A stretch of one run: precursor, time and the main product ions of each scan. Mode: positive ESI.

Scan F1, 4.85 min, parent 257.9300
mz;Abundance %
99.0357;7
107.0865;4
136.9348;8
142.1670;6
163.0421;7
170.1604;9
180.0257;3
184.1975;7
185.1386;3
191.1096;7
197.1063;18
199.1899;10
201.1816;7
211.2241;10
213.0757;5
216.1439;12
217.0024;4
220.1126;8
223.1752;8
229.2476;8
230.9754;5
239.2414;20
241.1805;100

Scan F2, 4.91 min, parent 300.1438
mz;Abundance %
99.0890;17
106.0784;7
123.1643;6
124.0037;6
125.1173;8
135.0475;4
142.0381;5
150.1614;6
155.0623;11
156.0098;9
168.0050;41
178.0942;6
191.1410;7
197.2140;7
200.0257;7
212.0886;14
216.1488;11
223.0901;4
237.2383;7
239.8060;4
241.0754;4
242.1493;22
246.1492;18
254.2740;11
257.8915;9
282.1591;49
283.1681;100
284.1792;24

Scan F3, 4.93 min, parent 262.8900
mz;Abundance %
93.0360;3
130.0468;6
135.0698;6
149.1629;6
153.0221;3
164.9370;23
174.1098;6
178.1391;6
207.1175;9
221.2471;5
227.1755;6
245.0780;100
246.0331;10

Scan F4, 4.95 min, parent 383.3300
mz;Abundance %
95.0713;7
123.0579;6
135.0619;5
137.0229;5
146.9828;4
149.0689;6
157.0751;14
159.1314;5
163.1111;12
175.0906;6
199.1005;7
229.0851;4
239.1414;5
247.2207;8
255.1599;11
259.0906;8
285.0544;12
295.0276;7
303.2642;4
305.2300;4
309.1920;5
311.1370;5
323.0063;19
337.2321;9
347.2245;10
355.3189;5
365.0896;100
366.1768;10

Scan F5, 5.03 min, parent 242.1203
mz;Abundance %
109.1148;7
112.0148;5
115.1576;8
122.0262;7
128.9169;3
139.1492;12
149.1447;11
154.0410;14
165.1077;17
182.1782;24
183.0758;11
194.8474;12
196.1089;33
197.0492;5
199.8517;28
200.8895;13
202.1902;4
205.1449;11
206.2085;4
207.2401;20
214.0778;20
224.2005;84
225.1972;100

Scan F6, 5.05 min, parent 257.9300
mz;Abundance %
81.1164;4
82.9334;4
90.0824;4
103.0139;6
125.0185;5
137.1481;20
143.9260;5
145.1720;7
156.1082;3
158.1712;5
169.0421;3
180.1499;5
181.1551;9
185.1089;23
188.1202;6
197.1689;6
197.9774;10
199.1086;11
210.1859;5
212.0844;7
213.0713;28
215.1518;18
216.2420;41
217.0259;15
221.1127;6
223.0097;8
241.1010;100
241.9142;12

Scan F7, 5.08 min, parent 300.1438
mz;Abundance %
82.9902;4
97.0885;5
106.0384;4
112.0753;7
114.0380;6
123.1293;3
137.1483;6
169.2052;7
171.0830;7
185.0172;9
193.2140;7
199.1819;16
206.9780;6
207.8910;6
212.2693;5
223.1814;4
225.1710;5
226.2138;14
239.9975;9
252.2191;5
254.2845;13
258.1753;14
264.1915;8
265.0852;8
282.2105;54
283.2030;100
284.0864;27

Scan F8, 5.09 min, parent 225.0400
mz;Abundance %
165.0541;5
166.9569;20
209.0286;100
211.0077;18

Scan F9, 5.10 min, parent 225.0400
mz;Abundance %
165.1463;6
179.1259;5
207.0847;27
209.0641;100
211.0508;13

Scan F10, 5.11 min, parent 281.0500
mz;Abundance %
83.0892;4
119.0780;4
121.0104;5
127.0735;7
136.9139;3
149.0624;4
149.9272;7
169.1153;5
178.9804;4
191.1331;9
193.2342;4
197.2346;6
200.8248;4
203.2093;7
205.0421;13
206.1345;30
207.0346;74
211.8845;5
223.2508;10
225.1700;5
227.1212;3
235.1784;17
245.2163;25
246.3040;4
263.1128;100
264.0867;5
265.0901;5
266.0688;4

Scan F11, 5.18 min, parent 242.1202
mz;Abundance %
70.0949;5
84.0431;4
96.9893;3
97.9246;6
100.0669;3
106.0095;8
132.9940;8
136.1156;7
138.9892;8
154.8838;8
158.1455;9
164.2090;25
182.1756;19
183.0828;5
185.2277;4
196.0366;14
197.0325;10
198.0987;11
199.9636;15
206.1660;21
207.1451;4
210.1728;4
213.2215;15
214.1363;13
215.1164;3
224.1663;100
225.1257;54

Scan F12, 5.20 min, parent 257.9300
mz;Abundance %
83.0289;4
93.0043;4
111.1226;4
125.0006;5
136.9765;6
147.0297;6
156.0273;6
168.0696;5
169.1922;5
174.1446;6
181.0526;3
183.1223;4
185.1947;6
198.1264;19
211.1620;5
215.1280;4
216.9158;7
223.2153;7
229.1659;13
230.0761;16
239.1362;24
240.2547;74
241.1417;100

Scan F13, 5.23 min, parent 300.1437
mz;Abundance %
122.9250;5
151.8724;11
161.2032;5
164.9464;3
195.9888;3
200.1953;4
200.9428;6
212.1095;6
226.2096;6
232.1682;4
237.1460;6
240.1438;5
241.2436;5
243.0717;7
254.8210;3
258.2797;4
264.3161;6
282.2525;40
283.2332;100
284.0971;52
285.9533;11

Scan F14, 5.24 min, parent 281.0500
mz;Abundance %
123.0284;14
135.1574;10
137.0977;5
149.1617;7
151.0906;15
163.1594;4
165.0544;7
167.1183;4
180.1320;5
189.2188;6
193.1220;5
202.8700;6
205.1318;10
206.0119;20
207.0714;62
221.0646;4
222.2459;4
223.1764;25
235.1597;13
237.1676;3
245.0926;16
253.2143;8
262.1979;9
263.2032;100
264.2363;8
266.9572;6
272.3053;4

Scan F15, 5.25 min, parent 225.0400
mz;Abundance %
166.9576;12
209.0288;100
211.0081;16

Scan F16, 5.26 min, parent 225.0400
mz;Abundance %
165.1022;3
179.1336;4
207.0416;20
208.9691;100
209.9154;3
210.9717;17

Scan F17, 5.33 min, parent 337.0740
mz;Abundance %
85.0052;4
125.1591;7
135.0581;4
137.0475;5
149.1247;5
151.0949;7
152.0342;4
169.0674;5
183.1208;5
191.1055;8
195.2016;5
197.1763;8
221.2241;4
223.1223;6
233.0308;10
237.1181;7
239.0246;5
249.1951;17
277.1800;10
279.3120;5
291.1672;6
293.1599;12
295.1588;8
296.0489;4
301.2719;18
319.2595;100
320.1063;8
320.9153;6

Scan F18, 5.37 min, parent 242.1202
mz;Abundance %
101.1102;4
105.9518;6
108.1179;16
111.0860;15
119.9126;5
124.0785;8
135.1555;8
138.9550;4
140.0882;13
143.1616;12
152.9695;4
155.1164;6
168.1815;21
168.9921;19
169.9904;7
175.1949;15
181.9945;57
183.1939;11
184.0870;4
187.9232;31
198.0675;18
200.0473;43
200.9867;20
206.0399;14
207.1673;14
224.1243;100
225.1517;90
240.0894;5

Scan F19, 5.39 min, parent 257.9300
mz;Abundance %
99.1312;4
115.0436;12
128.0674;5
147.0185;5
152.9735;4
156.0274;9
157.9895;14
168.1170;10
169.1812;13
173.9947;7
177.1604;4
183.0371;5
184.1643;6
184.9690;12
186.1377;14
198.0287;19
199.0058;11
200.0408;5
202.0386;8
211.2079;5
212.1028;6
215.1494;9
216.9165;18
223.0909;12
225.1457;6
239.1042;59
240.0998;67
241.0045;100

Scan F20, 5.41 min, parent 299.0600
mz;Abundance %
122.9689;7
136.9896;10
158.0252;6
163.0277;5
169.0396;8
175.1136;9
185.0610;5
186.9610;19
195.1400;8
196.9902;8
199.0037;30
204.9423;6
210.9135;6
221.2281;16
225.1013;12
226.2320;5
238.2979;7
239.1768;22
241.2952;18
242.2324;6
253.2731;34
257.1741;9
263.3012;25
270.2787;5
271.2195;16
280.2691;10
281.1714;100
283.1312;55

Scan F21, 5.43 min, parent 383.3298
mz;Abundance %
81.0534;4
111.0573;4
123.0278;4
136.8793;4
163.0151;8
172.9401;5
196.9187;8
209.2142;4
211.1983;4
219.1490;6
239.1413;7
243.1334;5
247.1703;10
253.1198;10
269.2942;5
271.1937;5
284.9859;7
299.3087;6
309.1353;6
321.0954;4
323.0202;18
324.3555;6
325.3679;4
327.2184;5
337.2867;8
347.0729;8
365.2084;100
366.2256;25

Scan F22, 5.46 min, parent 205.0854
mz;Abundance %
204.9391;13
205.0553;12
205.0862;100
205.1217;71
205.1577;45
205.1958;29

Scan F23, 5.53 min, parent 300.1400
mz;Abundance %
108.9861;15
125.0991;13
164.8287;15
168.2102;56
186.8808;8
188.0415;12
193.1716;20
194.1236;4
209.1859;6
214.9234;5
223.1907;6
224.9178;5
227.9200;3
240.1055;26
241.2912;7
242.0216;6
258.2653;10
259.1302;8
272.1930;7
279.9811;9
282.2333;100
283.1797;83
284.3381;4
286.1252;14

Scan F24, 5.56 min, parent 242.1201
mz;Abundance %
74.0208;4
82.9035;11
109.0836;6
128.0855;8
142.1866;5
147.0571;4
154.1572;7
161.1238;6
164.0589;5
168.9420;6
169.8552;6
172.0391;7
179.0092;4
182.0860;24
183.2332;7
196.1273;17
197.1681;6
197.9491;10
200.1556;9
206.1951;17
210.2207;11
211.2029;13
224.0301;100
225.1527;50

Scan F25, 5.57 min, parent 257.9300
mz;Abundance %
76.0894;5
93.0996;6
95.0706;6
98.9384;8
109.0850;4
123.0243;17
131.0591;5
139.0587;17
149.0374;6
151.8633;5
153.1983;10
155.8388;16
170.1667;5
171.1365;5
173.0645;8
193.2062;11
195.2059;5
198.1720;26
204.9966;5
211.2403;11
213.1619;14
215.1901;5
216.8273;21
229.1533;8
230.2804;19
239.1232;37
240.2341;84
241.0291;100

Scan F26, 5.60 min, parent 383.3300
mz;Abundance %
107.0871;5
137.0165;4
145.1254;3
147.0898;4
157.0726;7
159.1479;8
163.2086;10
165.1596;5
175.1069;4
195.0467;5
239.2836;8
247.2406;9
257.1849;5
271.3065;9
281.2085;4
285.1037;10
295.2539;11
299.0377;4
309.3460;4
323.0062;26
325.2844;5
327.1736;5
337.3580;5
341.0943;7
347.4140;8
355.3439;5
365.2661;100
366.1657;17

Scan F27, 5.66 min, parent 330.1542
mz;Abundance %
124.0865;1
145.1041;7
165.1131;1
186.0579;12
207.1235;1
258.0984;1
268.2631;4
269.2666;1
330.1552;100

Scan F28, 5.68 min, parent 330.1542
mz;Abundance %
163.1342;4
165.1000;8
169.0297;3
186.1699;10
207.0039;100
213.1540;3
240.1612;4
243.9693;4
244.9061;7
253.1201;3
254.1584;6
268.2410;73
269.2738;29
270.1162;8
271.2362;7
272.2193;7
295.0515;6
312.2354;28
313.1926;25
330.1570;73

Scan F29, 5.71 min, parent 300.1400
mz;Abundance %
95.0307;12
99.1281;3
99.8791;10
119.0023;4
142.0691;10
149.1064;8
153.0038;11
154.0356;3
164.8472;6
166.0686;3
168.0647;13
173.1813;5
174.1149;12
186.0018;8
211.1188;4
215.2116;5
240.2508;32
247.1824;3
256.0216;6
282.2537;71
283.1401;100
283.9729;7

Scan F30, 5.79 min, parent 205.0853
mz;Abundance %
105.0887;8
144.9034;5
148.9250;100
159.0556;7
163.1890;12
187.1186;15

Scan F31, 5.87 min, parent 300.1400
mz;Abundance %
89.0565;7
105.9959;4
110.0078;5
114.1459;5
138.9642;24
155.0906;14
167.7990;15
187.9633;8
195.0072;5
199.0206;32
211.2248;17
213.1897;9
240.2725;21
242.8085;25
244.0998;18
245.2184;6
252.2738;14
256.2758;13
258.2480;4
259.0993;5
264.0340;8
272.1994;4
281.2794;12
283.3054;100

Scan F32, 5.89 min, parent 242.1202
mz;Abundance %
88.0117;5
100.0822;7
128.0465;3
130.1311;4
153.0420;3
154.1671;7
154.9199;7
168.1066;9
182.0421;46
183.0866;15
185.0597;4
194.2228;12
196.0701;3
199.9470;53
204.0508;10
206.1751;13
210.9819;4
224.1564;100
225.2288;56
237.1040;6

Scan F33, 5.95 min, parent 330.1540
mz;Abundance %
124.0868;1
145.1042;8
165.1130;1
186.0579;11
207.1236;2
258.0970;1
268.2630;4
269.2665;2
330.1551;100

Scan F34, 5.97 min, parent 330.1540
mz;Abundance %
95.0641;7
145.1520;4
183.0603;3
186.0645;16
188.1773;3
207.0225;100
211.1060;4
213.1108;5
243.2505;3
244.9307;4
253.0986;4
254.1817;5
258.1461;3
268.1975;89
269.2694;56
270.0645;7
272.1567;16
284.2286;7
293.7070;3
303.1802;4
313.1929;19
330.1554;66

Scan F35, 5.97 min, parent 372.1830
mz;Abundance %
186.0583;1
312.8361;1
329.8381;2
330.8461;3
347.8489;1
372.1838;100

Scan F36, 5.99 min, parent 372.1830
mz;Abundance %
111.1332;15
130.0273;15
136.9998;7
151.1729;8
186.0782;15
187.1743;11
214.1221;12
230.2285;11
248.0902;7
255.0849;13
264.0231;8
269.2103;60
287.0845;10
295.1660;10
297.2045;11
298.1251;10
300.2274;9
312.1780;31
312.9195;25
314.2452;28
316.2097;9
329.9423;55
337.2783;31
352.9249;9
354.1648;58
355.2258;100
356.1394;45
356.9569;32

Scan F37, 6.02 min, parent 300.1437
mz;Abundance %
111.9494;9
114.0630;12
124.8578;25
129.9333;9
135.0280;5
136.0937;15
165.1044;10
170.1403;5
195.0309;4
205.0437;5
207.0413;14
209.9897;5
211.0407;5
212.1443;8
233.0696;3
237.0510;6
240.0664;39
240.9635;27
255.1701;3
264.2376;7
265.1105;19
282.0645;100
283.0539;75

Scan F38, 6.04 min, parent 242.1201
mz;Abundance %
70.0853;4
86.1163;5
97.0939;12
98.1060;6
110.0987;4
112.0201;4
136.9467;4
140.1660;9
150.1357;7
153.1530;6
157.0800;8
163.2057;6
164.1856;6
167.0162;3
168.1367;8
170.0190;4
171.1231;7
171.9601;8
182.1245;63
183.1795;14
200.1769;21
207.2607;9
209.2341;3
223.1559;6
224.1692;100
225.2229;37

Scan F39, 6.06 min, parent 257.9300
mz;Abundance %
88.1040;6
105.1329;4
146.0577;5
151.0498;13
153.1029;12
171.1454;5
186.1392;6
199.1730;6
201.0586;3
205.0830;10
209.1362;4
211.0291;4
214.8507;6
216.0811;39
221.1055;6
223.1537;14
228.1806;9
229.0821;16
239.1949;18
240.0499;33
241.1929;100

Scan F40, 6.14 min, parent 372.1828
mz;Abundance %
260.3286;4
268.1803;7
287.1512;4
310.1682;4
312.1240;4
313.1405;4
329.9473;7
354.2594;12
355.1429;19
356.0624;100
356.8739;6

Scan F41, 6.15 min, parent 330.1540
mz;Abundance %
124.0866;1
145.1042;8
165.1131;1
186.0579;12
207.1238;1
258.0970;1
268.2630;4
269.2665;2
330.1552;100

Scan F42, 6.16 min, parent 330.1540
mz;Abundance %
128.9755;5
141.0194;4
145.0769;10
165.0660;3
185.9702;10
187.1590;5
206.1177;5
207.0671;100
218.0372;5
226.1111;3
230.1630;4
244.8559;8
256.1190;5
258.0769;8
268.2073;75
269.2247;38
270.2485;4
271.1724;3
272.1620;6
274.1708;3
287.1189;4
294.3140;5
295.1666;3
303.1855;3
312.1900;22
313.1075;28

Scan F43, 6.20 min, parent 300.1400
mz;Abundance %
78.0232;5
100.0351;3
118.0132;4
121.0240;5
123.1146;12
134.9310;4
163.1147;10
166.0961;6
168.1989;15
172.0865;11
176.1555;4
187.1338;4
194.2301;4
212.2237;8
222.1838;9
240.2110;4
241.9849;10
247.1058;6
254.2209;9
255.3123;6
265.2289;5
282.1573;32
283.1648;86
284.1009;100

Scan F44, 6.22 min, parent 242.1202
mz;Abundance %
71.0748;8
93.0271;5
98.1122;4
110.0349;9
124.0537;6
140.0055;5
150.1858;4
155.0806;12
156.9828;3
164.1766;4
164.9146;4
169.2115;18
182.1550;12
185.2213;10
187.1848;15
195.9112;21
197.1078;10
201.2153;6
209.1031;9
210.0710;5
212.1535;14
223.1218;5
224.1542;97
225.1557;100
226.0709;7
242.1230;13

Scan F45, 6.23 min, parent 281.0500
mz;Abundance %
105.0697;5
123.0786;4
135.1691;5
149.1060;9
150.0287;3
151.0697;8
153.0429;4
167.2036;4
193.1118;5
202.9783;3
204.9681;13
206.0632;29
207.0039;48
219.1360;3
221.1786;12
223.1555;11
235.2145;20
239.2746;4
245.0809;25
253.0787;3
263.0781;100
267.0220;4

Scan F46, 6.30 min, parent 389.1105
mz;Abundance %
149.1692;7
165.8251;5
197.2267;5
233.1253;5
235.1456;5
244.1814;5
245.1880;6
258.2325;5
275.2328;7
275.9449;5
277.2784;5
279.0827;4
284.1246;9
291.0880;5
295.3345;6
304.1126;6
305.3219;13
317.2740;6
329.3312;17
331.1298;11
351.2888;6
353.3155;19
354.0895;8
357.0778;9
370.1439;15
371.2265;100
372.1439;50
372.9399;14

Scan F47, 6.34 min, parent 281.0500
mz;Abundance %
83.0756;4
109.1354;5
110.8588;5
123.1643;4
136.9496;10
149.0153;8
150.1918;8
151.0257;12
157.1806;4
163.1463;8
165.1527;5
177.1843;4
188.9969;5
193.1243;10
197.1605;7
205.1393;17
206.0731;42
207.0334;76
221.2126;15
223.1170;9
235.0482;14
237.1555;5
238.2739;4
239.1570;9
245.2090;24
253.2740;10
263.1945;100
265.0523;11

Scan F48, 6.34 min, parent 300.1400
mz;Abundance %
69.0990;4
112.0935;8
123.0170;4
136.0724;8
164.1019;5
172.1724;3
204.1178;7
216.9801;5
223.1263;13
237.2801;6
240.2143;10
240.8473;8
256.0058;6
258.9413;5
282.2620;54
283.3340;81
284.1193;100
285.0040;5

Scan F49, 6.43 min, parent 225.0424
mz;Abundance %
105.0336;5
166.0588;4
166.9572;20
207.1477;4
209.0286;100
211.0079;16

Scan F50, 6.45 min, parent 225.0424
mz;Abundance %
123.0366;6
124.9834;3
147.1055;4
148.9319;4
151.1086;7
165.1736;5
169.1310;4
179.1058;10
189.1447;7
207.1254;41
209.0204;100
209.8887;8
211.0955;13

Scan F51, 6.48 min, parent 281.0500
mz;Abundance %
123.1182;6
149.0376;6
150.0915;12
151.1748;14
163.0996;12
165.0930;7
179.1010;4
184.1981;3
197.1253;4
199.1923;7
205.2534;25
206.2182;27
207.1215;57
207.7806;8
217.2110;6
221.0602;16
223.2195;18
235.2014;9
240.1677;8
249.2175;6
263.1953;100
265.1172;11
267.1053;4

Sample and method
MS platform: LTQ Velos ETD
Sample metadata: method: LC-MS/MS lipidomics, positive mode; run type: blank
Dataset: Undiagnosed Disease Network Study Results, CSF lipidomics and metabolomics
